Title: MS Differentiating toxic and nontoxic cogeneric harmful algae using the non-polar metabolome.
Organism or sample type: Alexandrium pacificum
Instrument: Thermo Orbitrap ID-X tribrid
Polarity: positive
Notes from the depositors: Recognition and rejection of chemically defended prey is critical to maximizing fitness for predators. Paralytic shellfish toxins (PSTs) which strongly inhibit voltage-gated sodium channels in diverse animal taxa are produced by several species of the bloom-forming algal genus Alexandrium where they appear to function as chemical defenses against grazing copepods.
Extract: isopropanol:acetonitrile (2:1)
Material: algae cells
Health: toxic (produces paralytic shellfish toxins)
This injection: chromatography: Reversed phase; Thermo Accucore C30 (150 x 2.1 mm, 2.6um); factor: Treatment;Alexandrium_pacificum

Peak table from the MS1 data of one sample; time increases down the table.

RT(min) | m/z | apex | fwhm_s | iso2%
7.27 | 695.576 | 5.8e5 | 4 | -
7.27 | 947.847 | 5.6e5 | 4 | -
7.28 | 970.843 | 8.1e5 | 4 | -
7.28 | 1433.153 | 7.1e5 | 5 | 83
7.28 | 1861.424 | 6.9e5 | 6 | 98
7.28 | 982.786 | 5.9e5 | 3 | -
7.28 | 946.844 | 5.2e5 | 6 | -
7.29 | 945.694 | 2.7e6 | 4 | 23
7.29 | 1018.786 | 2.4e6 | 3 | 47
7.29 | 890.781 | 1.5e6 | 7 | -
7.29 | 832.739 | 1.3e6 | 4 | -
7.29 | 870.755 | 1.2e6 | 4 | -
7.29 | 893.733 | 8.9e5 | 3 | -
7.29 | 846.755 | 7.9e5 | 4 | -
7.29 | 1046.817 | 6.3e5 | 3 | -
7.29 | 1086.818 | 6.3e5 | 4 | 33
7.29 | 816.687 | 6.2e5 | 13 | -
7.29 | 1084.852 | 5.8e5 | 6 | -
7.30 | 995.710 | 3.8e6 | 4 | 27
7.30 | 901.711 | 1.4e6 | 10 | -
7.30 | 1913.459 | 8.2e5 | 2 | 75
7.30 | 1045.726 | 7.4e5 | 4 | -
7.30 | 698.630 | 6.5e5 | 4 | -
7.30 | 997.805 | 6.3e5 | 3 | -
7.30 | 817.690 | 6.0e5 | 8 | -
7.30 | 1964.478 | 5.7e5 | 3 | -
7.30 | 870.719 | 5.2e5 | 5 | -
7.31 | 838.728 | 3.6e6 | 4 | 22
7.31 | 754.635 | 2.9e6 | 4 | -
7.31 | 1096.852 | 2.4e6 | 4 | -
7.31 | 968.770 | 1.9e6 | 4 | -
7.31 | 882.755 | 1.4e6 | 6 | -
7.31 | 1110.848 | 1.4e6 | 3 | 24
7.31 | 974.817 | 1.4e6 | 4 | -
7.31 | 1124.864 | 1.1e6 | 3 | -
7.31 | 865.769 | 8.4e5 | 7 | -
7.31 | 810.697 | 7.3e5 | 3 | -
7.31 | 980.828 | 7.1e5 | 8 | -
7.31 | 892.708 | 6.3e5 | 9 | -
7.31 | 1065.831 | 5.4e5 | 13 | -
7.32 | 737.608 | 1.8e6 | 4 | -
7.32 | 952.739 | 1.2e6 | 4 | -
7.32 | 784.703 | 7.8e5 | 5 | -
7.32 | 1012.796 | 7.5e5 | 4 | -
7.32 | 493.408 | 6.3e5 | 9 | -
7.32 | 1087.852 | 5.5e5 | 4 | -
7.33 | 838.750 | 2.3e6 | 4 | 20
7.33 | 1006.844 | 1.1e6 | 4 | -
7.33 | 1303.364 | 1.1e6 | 4 | -
7.33 | 871.823 | 1.1e6 | 4 | -
7.33 | 720.650 | 7.8e5 | 4 | -
7.33 | 1020.859 | 6.2e5 | 4 | -
7.33 | 1479.137 | 5.5e5 | 3 | -
7.33 | 1377.148 | 5.1e5 | 3 | -
7.34 | 784.718 | 1.6e6 | 3 | -
7.34 | 801.680 | 1.2e6 | 6 | -
7.34 | 843.706 | 9.8e5 | 8 | -
7.34 | 1327.064 | 8.3e5 | 4 | -
7.34 | 1888.448 | 6.5e5 | 3 | -
7.34 | 958.842 | 6.0e5 | 17 | -
7.34 | 885.839 | 5.5e5 | 4 | -
7.35 | 869.663 | 3.0e6 | 6 | -
7.35 | 943.757 | 2.4e6 | 3 | -
7.35 | 892.739 | 1.7e6 | 2 | -
7.35 | 1762.400 | 1.5e6 | 3 | -
7.35 | 1505.153 | 1.1e6 | 3 | 66
7.35 | 1785.396 | 6.8e5 | 11 | -
7.35 | 750.661 | 6.2e5 | 4 | -
7.36 | 1811.413 | 9.1e5 | 3 | -
7.36 | 1766.352 | 6.1e5 | 3 | -
7.36 | 1014.810 | 5.1e5 | 4 | -
7.37 | 876.708 | 3.4e6 | 4 | 17
7.37 | 800.677 | 1.7e6 | 6 | -
7.37 | 492.405 | 1.5e6 | 39 | -
7.37 | 972.765 | 1.3e6 | 5 | 28
7.37 | 1421.153 | 3.5e6 | 4 | 57
7.37 | 942.756 | 2.7e6 | 3 | -
7.37 | 908.792 | 1.5e6 | 4 | -
7.37 | 798.676 | 7.4e5 | 4 | -
7.37 | 711.572 | 7.2e5 | 5 | -
7.37 | 724.645 | 6.9e5 | 4 | -
7.38 | 1473.185 | 4.3e6 | 4 | 50
7.38 | 793.632 | 3.1e6 | 3 | -
7.38 | 882.776 | 1.5e6 | 4 | -
7.38 | 906.776 | 1.1e6 | 4 | -
7.38 | 970.785 | 8.0e5 | 8 | -
7.38 | 799.680 | 6.5e5 | 2 | -
7.38 | 1045.796 | 6.3e5 | 6 | -
7.38 | 844.739 | 5.9e5 | 2 | -
7.38 | 1429.987 | 5.7e5 | 3 | -
7.39 | 872.770 | 3.9e6 | 4 | 15
7.39 | 978.755 | 2.4e6 | 4 | 28
7.39 | 1066.786 | 2.1e6 | 4 | 50
7.39 | 816.708 | 2.0e6 | 3 | 21
7.39 | 971.710 | 1.5e6 | 3 | 17
7.39 | 846.718 | 1.2e6 | 4 | -
7.39 | 1379.106 | 7.5e5 | 4 | 59
7.40 | 1036.833 | 2.8e6 | 8 | 34
7.40 | 1051.852 | 1.2e6 | 7 | -
7.40 | 1743.356 | 6.8e5 | 4 | -
